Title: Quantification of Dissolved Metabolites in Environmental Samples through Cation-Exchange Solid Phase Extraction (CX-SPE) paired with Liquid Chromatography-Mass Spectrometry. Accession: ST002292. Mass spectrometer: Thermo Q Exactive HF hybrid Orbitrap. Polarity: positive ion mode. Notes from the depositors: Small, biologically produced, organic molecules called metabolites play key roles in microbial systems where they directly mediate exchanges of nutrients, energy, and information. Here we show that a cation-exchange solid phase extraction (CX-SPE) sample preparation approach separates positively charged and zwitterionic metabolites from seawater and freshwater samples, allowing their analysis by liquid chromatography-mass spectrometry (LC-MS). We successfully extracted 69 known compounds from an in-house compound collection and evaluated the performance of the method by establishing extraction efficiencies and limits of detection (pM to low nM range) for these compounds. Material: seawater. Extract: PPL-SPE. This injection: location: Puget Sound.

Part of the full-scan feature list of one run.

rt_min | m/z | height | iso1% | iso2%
5.05 | 265.118 | 1.6e4 | - | -
5.07 | 152.070 | 4.5e4 | - | -
5.07 | 145.985 | 2.4e4 | - | -
5.07 | 110.097 | 2.4e4 | - | -
5.07 | 202.108 | 2.1e4 | - | -
5.07 | 279.159 | 1.9e4 | - | -
5.07 | 209.092 | 1.7e4 | - | -
5.07 | 318.155 | 1.7e4 | - | -
5.07 | 182.190 | 1.7e4 | - | -
5.09 | 128.071 | 2.5e4 | - | -
5.09 | 493.327 | 2.0e4 | - | -
5.09 | 168.065 | 2.0e4 | - | -
5.09 | 352.321 | 2.0e4 | - | -
5.09 | 121.076 | 1.7e4 | - | -
5.09 | 151.061 | 1.7e4 | - | -
5.09 | 152.118 | 1.5e4 | - | -
5.10 | 176.092 | 4.4e4 | - | -
5.10 | 221.128 | 1.8e4 | - | -
5.10 | 267.134 | 1.7e4 | - | -
5.12 | 245.095 | 2.0e4 | - | -
5.12 | 182.118 | 1.9e4 | - | -
5.12 | 152.107 | 1.9e4 | - | -
5.13 | 170.081 | 6.2e4 | - | -
5.13 | 251.054 | 2.1e4 | - | -
5.13 | 155.087 | 1.8e4 | - | -
5.13 | 126.055 | 1.5e4 | - | -
5.15 | 475.297 | 3.0e4 | - | -
5.15 | 100.051 | 2.0e4 | - | -
5.15 | 335.159 | 1.8e4 | - | -
5.15 | 194.129 | 1.8e4 | - | -
5.15 | 181.108 | 1.8e4 | - | -
5.15 | 293.149 | 1.5e4 | - | -
5.16 | 178.058 | 3.6e4 | - | -
5.16 | 175.098 | 1.9e4 | - | -
5.16 | 85.040 | 1.7e4 | - | -
5.18 | 149.014 | 2.0e4 | - | -
5.18 | 172.133 | 1.8e4 | - | -
5.18 | 217.089 | 1.8e4 | - | -
5.20 | 131.081 | 2.1e4 | - | -
5.20 | 237.123 | 2.0e4 | - | -
5.20 | 127.050 | 1.9e4 | - | -
5.20 | 524.215 | 1.7e4 | - | -
5.20 | 245.150 | 1.6e4 | - | -
5.21 | 165.076 | 4.0e4 | - | -
5.21 | 398.125 | 3.0e4 | - | -
5.21 | 210.133 | 2.9e4 | - | -
5.21 | 381.109 | 2.0e4 | - | -
5.21 | 505.120 | 1.9e4 | - | -
5.21 | 283.165 | 1.8e4 | - | -
5.21 | 371.327 | 1.8e4 | - | -
5.21 | 193.159 | 1.7e4 | - | -
5.21 | 241.003 | 1.5e4 | - | -
5.23 | 187.058 | 2.9e4 | - | -
5.23 | 120.056 | 1.9e4 | - | -
5.24 | 182.102 | 3.7e4 | - | -
5.24 | 256.263 | 1.9e4 | - | -
5.26 | 313.996 | 5.0e4 | - | -
5.26 | 512.503 | 2.7e4 | - | -
5.26 | 89.060 | 2.0e4 | - | -
5.26 | 119.086 | 1.9e4 | - | -
5.26 | 228.215 | 1.8e4 | - | -
5.27 | 84.045 | 2.6e4 | - | -
5.27 | 240.142 | 1.8e4 | - | -
5.27 | 421.233 | 1.7e4 | - | -
5.29 | 299.160 | 2.8e4 | - | -
5.29 | 318.170 | 2.8e4 | - | -
5.29 | 212.897 | 2.1e4 | - | -
5.29 | 369.101 | 2.0e4 | - | -
5.29 | 227.228 | 1.9e4 | - | -
5.29 | 312.040 | 1.8e4 | - | -
5.29 | 178.986 | 1.7e4 | - | -
5.29 | 150.091 | 1.6e4 | - | -
5.31 | 304.175 | 2.0e4 | - | -
5.31 | 383.133 | 1.8e4 | - | -
5.31 | 422.202 | 1.6e4 | - | -
5.32 | 108.081 | 1.8e4 | - | -
5.32 | 179.064 | 1.7e4 | - | -
5.34 | 179.118 | 2.6e4 | - | -
5.34 | 220.169 | 2.2e4 | - | -
5.34 | 252.123 | 1.6e4 | - | -
5.34 | 310.310 | 1.6e4 | - | -
5.35 | 126.077 | 3.4e4 | - | -
5.35 | 244.118 | 1.8e4 | - | -
5.35 | 196.097 | 1.6e4 | - | -
5.37 | 283.165 | 2.2e4 | - | -
5.37 | 234.185 | 2.1e4 | - | -
5.37 | 182.190 | 2.0e4 | - | -
5.37 | 240.123 | 2.0e4 | - | -
5.38 | 492.324 | 5.8e4 | 34 | -
5.38 | 399.972 | 2.7e4 | - | -
5.38 | 167.081 | 2.2e4 | - | -
5.38 | 140.107 | 2.0e4 | - | -
5.38 | 198.112 | 2.0e4 | - | -
5.38 | 217.107 | 1.9e4 | - | -
5.38 | 256.154 | 1.7e4 | - | -
5.38 | 82.945 | 1.7e4 | - | -
5.38 | 140.143 | 1.6e4 | - | -
5.40 | 415.211 | 7.0e4 | - | -
5.40 | 445.383 | 4.7e4 | - | -
5.40 | 294.133 | 2.3e4 | - | -
5.40 | 314.179 | 2.1e4 | - | -
5.40 | 371.228 | 2.0e4 | - | -
5.40 | 190.097 | 1.8e4 | - | -
5.40 | 164.118 | 1.6e4 | - | -
5.40 | 289.176 | 1.5e4 | - | -
5.40 | 294.206 | 1.5e4 | - | -
5.42 | 382.200 | 2.4e4 | - | -
5.42 | 155.087 | 2.3e4 | - | -
5.42 | 195.088 | 2.2e4 | - | -
5.42 | 177.113 | 2.2e4 | - | -
5.42 | 243.134 | 2.1e4 | - | -
5.42 | 420.331 | 1.8e4 | - | -
5.42 | 386.180 | 1.7e4 | - | -
5.43 | 354.336 | 2.6e4 | - | -
5.43 | 156.102 | 1.9e4 | - | -
5.43 | 406.056 | 1.9e4 | - | -
5.43 | 217.089 | 1.9e4 | - | -
5.43 | 284.149 | 1.6e4 | - | -
5.45 | 251.991 | 5.8e4 | - | -
5.45 | 144.927 | 2.2e4 | - | -
5.45 | 536.165 | 2.1e4 | - | -
5.45 | 439.210 | 2.0e4 | - | -
5.45 | 251.054 | 1.9e4 | - | -
5.45 | 256.263 | 1.9e4 | - | -
5.45 | 136.994 | 1.9e4 | - | -
5.45 | 61.061 | 1.8e4 | - | -
5.45 | 352.047 | 1.7e4 | - | -
5.45 | 185.128 | 1.6e4 | - | -
5.46 | 150.027 | 7.5e4 | - | -
5.46 | 158.118 | 2.9e4 | - | -
5.46 | 251.985 | 2.6e4 | - | -
5.46 | 695.144 | 2.3e4 | - | -
5.46 | 506.039 | 2.0e4 | - | -
5.46 | 140.986 | 2.0e4 | - | -
5.46 | 145.097 | 1.6e4 | - | -
5.46 | 228.215 | 1.5e4 | - | -
5.48 | 424.140 | 7.2e4 | - | -
5.48 | 313.143 | 2.5e4 | - | -
5.48 | 225.123 | 2.0e4 | - | -
5.48 | 102.055 | 2.0e4 | - | -
5.48 | 505.120 | 1.8e4 | - | -
5.48 | 238.107 | 1.7e4 | - | -
5.50 | 166.072 | 2.3e4 | - | -
5.50 | 149.014 | 2.0e4 | - | -
5.50 | 265.118 | 2.0e4 | - | -
5.50 | 474.144 | 1.9e4 | - | -
5.50 | 82.049 | 1.7e4 | - | -
5.50 | 127.050 | 1.6e4 | - | -
5.51 | 182.118 | 1.9e4 | - | -
5.51 | 141.102 | 1.6e4 | - | -
5.53 | 108.081 | 2.1e4 | - | -
5.53 | 210.185 | 1.9e4 | - | -
5.53 | 105.070 | 1.5e4 | - | -
5.54 | 128.071 | 2.1e4 | - | -
5.54 | 67.030 | 1.9e4 | - | -
5.54 | 168.065 | 1.7e4 | - | -
5.56 | 99.081 | 2.3e4 | - | -
5.56 | 352.321 | 1.6e4 | - | -
5.57 | 120.056 | 3.0e4 | - | -
5.57 | 381.109 | 2.3e4 | - | -
5.57 | 212.164 | 2.2e4 | - | -
5.57 | 70.041 | 2.0e4 | - | -
5.57 | 227.224 | 2.0e4 | - | -
5.59 | 112.062 | 5.7e4 | - | -
5.59 | 96.056 | 5.2e4 | - | -
5.59 | 318.170 | 2.4e4 | - | -
5.59 | 121.076 | 2.3e4 | - | -
5.59 | 663.453 | 2.2e4 | - | -
5.59 | 383.133 | 2.0e4 | - | -
5.59 | 251.223 | 1.8e4 | - | -
5.59 | 97.051 | 1.8e4 | - | -
5.59 | 243.134 | 1.7e4 | - | -
5.59 | 78.956 | 1.7e4 | - | -
5.59 | 119.086 | 1.7e4 | - | -
5.59 | 152.118 | 1.6e4 | - | -
5.59 | 258.243 | 1.6e4 | - | -
5.61 | 246.243 | 4.3e4 | - | -
5.61 | 302.305 | 3.9e4 | - | -
5.61 | 318.155 | 1.7e4 | - | -
5.61 | 141.113 | 1.7e4 | - | -
5.62 | 372.186 | 2.7e4 | - | -
5.62 | 194.129 | 2.6e4 | - | -
5.62 | 227.183 | 2.2e4 | - | -
5.62 | 257.165 | 2.1e4 | - | -
5.62 | 406.204 | 2.0e4 | - | -
5.62 | 94.053 | 1.9e4 | - | -
5.62 | 241.003 | 1.7e4 | - | -
5.62 | 196.097 | 1.7e4 | - | -
5.62 | 213.196 | 1.6e4 | - | -
5.64 | 93.034 | 2.9e4 | - | -
5.64 | 144.081 | 2.7e4 | - | -
5.64 | 318.300 | 2.3e4 | - | -
5.64 | 140.959 | 2.0e4 | - | -
5.64 | 289.176 | 1.8e4 | - | -
5.64 | 167.118 | 1.6e4 | - | -
5.65 | 302.243 | 4.9e4 | - | -
5.65 | 127.061 | 2.1e4 | - | -
5.65 | 265.118 | 1.9e4 | - | -
5.67 | 193.159 | 1.9e4 | - | -
5.67 | 240.123 | 1.9e4 | - | -
5.67 | 230.118 | 1.9e4 | - | -
5.67 | 134.096 | 1.7e4 | - | -
5.67 | 108.045 | 1.6e4 | - | -
5.69 | 150.091 | 2.0e4 | - | -
5.69 | 105.034 | 1.6e4 | - | -
5.69 | 335.159 | 1.5e4 | - | -
5.70 | 312.144 | 1.9e4 | - | -
5.70 | 131.081 | 1.7e4 | - | -
5.72 | 392.191 | 2.3e4 | - | -
5.72 | 245.095 | 1.8e4 | - | -
5.73 | 286.249 | 4.5e4 | - | -
5.73 | 113.060 | 2.3e4 | - | -
5.73 | 166.072 | 2.1e4 | - | -
5.73 | 304.175 | 2.0e4 | - | -
5.73 | 127.050 | 2.0e4 | - | -
5.73 | 182.118 | 1.8e4 | - | -
5.75 | 86.097 | 6.0e4 | - | -
5.75 | 288.144 | 2.6e4 | - | -
5.75 | 227.223 | 2.2e4 | - | -
5.75 | 164.136 | 1.9e4 | - | -
5.75 | 130.061 | 1.9e4 | - | -
5.75 | 108.081 | 1.8e4 | - | -
5.77 | 143.083 | 4.8e4 | - | -
5.77 | 145.985 | 2.0e4 | - | -
5.77 | 283.165 | 1.8e4 | - | -
5.77 | 179.064 | 1.7e4 | - | -
5.78 | 211.297 | 2.6e4 | - | -
5.78 | 137.082 | 2.0e4 | - | -
5.78 | 256.263 | 1.9e4 | - | -
5.78 | 202.108 | 1.8e4 | - | -
5.80 | 208.170 | 2.8e4 | - | -
5.80 | 524.215 | 2.1e4 | - | -
5.80 | 493.326 | 1.9e4 | - | -
5.80 | 261.160 | 1.8e4 | - | -
5.80 | 208.133 | 1.7e4 | - | -
5.80 | 119.086 | 1.7e4 | - | -
5.80 | 222.149 | 1.6e4 | - | -
5.80 | 140.118 | 1.5e4 | - | -
5.80 | 61.061 | 1.5e4 | - | -
5.81 | 294.952 | 4.8e4 | - | -
5.81 | 302.138 | 2.3e4 | - | -
5.81 | 406.204 | 2.1e4 | - | -
5.81 | 164.093 | 2.0e4 | - | -
5.81 | 422.202 | 1.9e4 | - | -
5.83 | 144.927 | 2.4e4 | - | -
5.83 | 277.154 | 2.4e4 | - | -
5.83 | 279.159 | 2.2e4 | - | -
5.83 | 220.169 | 2.2e4 | - | -
5.83 | 145.097 | 1.9e4 | - | -
5.83 | 403.233 | 1.7e4 | - | -
5.83 | 536.165 | 1.6e4 | - | -
5.83 | 208.097 | 1.6e4 | - | -
5.83 | 289.248 | 1.5e4 | - | -
5.83 | 464.992 | 1.5e4 | - | -
5.84 | 721.506 | 6.2e4 | - | -
5.84 | 432.238 | 5.3e4 | - | -
5.84 | 474.268 | 5.0e4 | - | -
5.84 | 331.201 | 2.5e4 | - | -
5.84 | 176.092 | 2.4e4 | - | -
5.84 | 663.453 | 2.1e4 | - | -
5.84 | 155.081 | 2.0e4 | - | -
5.84 | 82.945 | 2.0e4 | - | -
5.84 | 217.107 | 1.9e4 | - | -
5.84 | 294.133 | 1.9e4 | - | -
5.84 | 177.113 | 1.8e4 | - | -
5.86 | 421.124 | 1.5e4 | - | -
5.88 | 256.154 | 1.7e4 | - | -
5.89 | 209.013 | 1.8e4 | - | -
5.89 | 245.149 | 1.7e4 | - | -
5.89 | 135.044 | 1.5e4 | - | -
5.91 | 290.269 | 7.1e4 | - | -
5.91 | 366.211 | 2.5e4 | - | -
5.91 | 540.534 | 2.4e4 | - | -
5.91 | 255.207 | 2.2e4 | - | -
5.91 | 314.179 | 2.2e4 | - | -
5.91 | 312.040 | 2.0e4 | - | -
5.91 | 439.211 | 1.9e4 | - | -
5.91 | 315.157 | 1.5e4 | - | -
5.92 | 143.084 | 8.9e4 | - | -
5.92 | 216.095 | 3.1e4 | - | -
5.92 | 261.121 | 2.6e4 | - | -
5.92 | 298.176 | 2.3e4 | - | -
5.92 | 388.196 | 2.0e4 | - | -
5.92 | 358.233 | 1.7e4 | - | -
5.94 | 312.275 | 4.2e4 | - | -
5.94 | 316.175 | 2.5e4 | - | -
5.94 | 335.158 | 2.0e4 | - | -
5.94 | 180.113 | 1.9e4 | - | -
5.94 | 196.108 | 1.8e4 | - | -
5.94 | 217.089 | 1.7e4 | - | -
5.94 | 89.060 | 1.6e4 | - | -
5.94 | 263.139 | 1.5e4 | - | -
5.94 | 251.223 | 1.5e4 | - | -
5.96 | 384.222 | 5.8e4 | - | -
5.96 | 210.185 | 1.8e4 | - | -
5.96 | 94.053 | 1.8e4 | - | -
5.96 | 352.321 | 1.7e4 | - | -
5.96 | 117.102 | 1.6e4 | - | -
5.97 | 218.211 | 2.5e4 | - | -
5.97 | 143.078 | 2.2e4 | - | -
5.97 | 140.071 | 2.1e4 | - | -
5.97 | 398.264 | 1.9e4 | - | -
5.99 | 251.985 | 1.7e4 | - | -
6.00 | 310.310 | 1.7e4 | - | -
6.00 | 170.096 | 1.6e4 | - | -
6.00 | 163.123 | 1.5e4 | - | -
6.02 | 244.118 | 2.2e4 | - | -
6.02 | 67.030 | 1.9e4 | - | -
6.02 | 295.165 | 1.8e4 | - | -
6.02 | 422.202 | 1.6e4 | - | -
6.02 | 381.109 | 1.6e4 | - | -
6.02 | 386.181 | 1.5e4 | - | -
6.03 | 200.134 | 1.0e5 | - | -
6.03 | 150.091 | 1.9e4 | - | -
6.03 | 464.992 | 1.9e4 | - | -
6.03 | 105.034 | 1.7e4 | - | -
6.03 | 708.511 | 1.7e4 | - | -
6.03 | 130.061 | 1.7e4 | - | -
6.05 | 97.084 | 9.7e4 | - | -
6.05 | 193.002 | 3.6e4 | - | -
6.05 | 98.091 | 3.3e4 | - | -
6.05 | 132.056 | 2.5e4 | - | -
6.05 | 208.133 | 2.3e4 | - | -
6.05 | 179.064 | 2.1e4 | - | -
6.05 | 178.986 | 2.1e4 | - | -
6.05 | 355.102 | 2.0e4 | - | -
6.05 | 354.336 | 2.0e4 | - | -
6.05 | 167.082 | 1.8e4 | - | -
6.05 | 275.103 | 1.8e4 | - | -
6.05 | 177.113 | 1.8e4 | - | -
6.05 | 278.138 | 1.5e4 | - | -
6.07 | 540.534 | 2.3e4 | - | -
6.07 | 220.169 | 1.8e4 | - | -
6.08 | 126.077 | 3.0e4 | - | -
6.08 | 512.503 | 2.5e4 | - | -
6.08 | 156.102 | 2.4e4 | - | -
6.10 | 140.107 | 1.9e4 | - | -
6.11 | 343.295 | 6.2e4 | - | -
6.11 | 493.327 | 2.7e4 | - | -
6.11 | 240.142 | 2.6e4 | - | -
6.11 | 506.039 | 1.9e4 | - | -
6.11 | 283.129 | 1.6e4 | - | -
6.13 | 179.035 | 2.5e4 | - | -
6.13 | 100.051 | 2.0e4 | - | -
6.13 | 152.107 | 1.7e4 | - | -
6.14 | 143.084 | 7.9e4 | - | -
6.14 | 416.214 | 2.3e4 | - | -
6.14 | 371.327 | 2.2e4 | - | -
6.14 | 204.124 | 2.1e4 | - | -
6.14 | 96.058 | 1.7e4 | - | -
6.14 | 114.055 | 1.5e4 | - | -
6.17 | 175.098 | 4.0e4 | - | -
6.17 | 137.082 | 3.3e4 | - | -
6.17 | 411.260 | 2.7e4 | - | -
6.17 | 188.071 | 2.2e4 | - | -
6.17 | 410.374 | 2.1e4 | - | -
6.17 | 164.093 | 2.0e4 | - | -
6.17 | 140.118 | 1.8e4 | - | -
6.17 | 251.223 | 1.7e4 | - | -
6.19 | 208.133 | 2.8e4 | - | -
6.19 | 370.233 | 2.2e4 | - | -
6.19 | 150.128 | 2.1e4 | - | -
6.19 | 227.219 | 2.0e4 | - | -
6.19 | 153.066 | 1.9e4 | - | -
6.19 | 300.144 | 1.6e4 | - | -
6.21 | 136.021 | 5.5e4 | - | -
6.21 | 144.081 | 2.6e4 | - | -
6.21 | 137.046 | 2.2e4 | - | -
6.21 | 297.192 | 1.6e4 | - | -
6.21 | 188.128 | 1.5e4 | - | -
6.24 | 143.118 | 2.6e4 | - | -
6.24 | 127.050 | 2.2e4 | - | -
6.24 | 210.185 | 2.0e4 | - | -
6.25 | 145.076 | 2.4e4 | - | -
6.25 | 234.185 | 2.0e4 | - | -
6.25 | 217.107 | 1.7e4 | - | -
6.27 | 154.050 | 1.7e4 | - | -
6.27 | 263.139 | 1.7e4 | - | -
6.27 | 78.956 | 1.6e4 | - | -
6.29 | 422.202 | 1.9e4 | - | -
6.29 | 108.045 | 1.7e4 | - | -
6.29 | 105.034 | 1.6e4 | - | -
6.30 | 172.133 | 1.3e5 | - | -
6.30 | 297.159 | 3.7e4 | - | -
6.30 | 128.071 | 2.2e4 | - | -
6.30 | 172.097 | 1.8e4 | - | -
6.30 | 101.108 | 1.7e4 | - | -
6.30 | 283.129 | 1.6e4 | - | -
6.30 | 506.039 | 1.6e4 | - | -
6.30 | 185.128 | 1.5e4 | - | -
6.32 | 394.189 | 4.1e4 | - | -
6.32 | 126.077 | 4.1e4 | - | -
6.32 | 158.118 | 3.1e4 | - | -
6.32 | 154.123 | 2.7e4 | - | -
6.32 | 283.165 | 1.9e4 | - | -
6.32 | 145.985 | 1.9e4 | - | -
6.32 | 135.066 | 1.6e4 | - | -
6.32 | 181.108 | 1.5e4 | - | -
6.33 | 261.160 | 1.9e4 | - | -
6.33 | 152.118 | 1.9e4 | - | -
